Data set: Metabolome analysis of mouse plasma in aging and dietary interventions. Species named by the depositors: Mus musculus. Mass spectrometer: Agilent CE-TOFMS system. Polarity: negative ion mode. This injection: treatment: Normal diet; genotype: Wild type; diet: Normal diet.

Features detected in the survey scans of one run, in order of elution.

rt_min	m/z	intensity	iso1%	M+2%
20.48	58.941	4.6e3	-	-
20.48	61.409	1.9e3	-	-
20.49	60.994	1.9e4	-	-
20.49	58.696	4.2e3	-	-
20.49	61.281	2.1e3	-	-
20.53	60.166	7.0e3	-	-
20.54	60.945	2.6e3	-	-
20.54	123.993	1.9e3	-	-
20.55	199.170	2.6e3	-	-
20.55	61.463	1.8e3	-	-
20.57	119.478	1.9e4	-	-
20.61	60.994	1.8e4	-	-
20.61	60.455	4.3e3	-	-
20.61	194.989	1.8e3	-	-
20.62	60.482	4.0e3	-	-
20.62	94.018	3.8e3	-	-
20.63	60.510	3.8e3	-	-
20.63	120.626	3.3e3	-	-
20.63	199.165	2.4e3	-	-
20.64	120.734	3.1e3	-	-
20.64	121.175	2.6e3	-	-
20.64	118.325	2.0e3	-	-
20.64	121.689	1.6e3	-	-
20.65	60.225	5.9e3	-	-
20.65	60.392	4.6e3	-	-
20.65	120.447	4.3e3	-	-
20.65	118.540	1.9e3	-	-
20.66	119.585	1.5e4	-	-
20.66	134.044	2.5e3	-	-
20.67	199.170	2.7e3	-	-
20.67	61.413	1.9e3	-	-
20.67	123.990	1.7e3	-	-
20.68	120.173	7.3e3	-	-
20.69	120.287	5.4e3	-	-
20.69	60.908	2.5e3	-	-
20.69	194.984	2.0e3	-	-
20.69	144.996	1.8e3	-	-
20.69	123.993	1.7e3	-	-
20.72	152.063	1.6e3	-	-
20.74	59.983	1.5e4	-	-
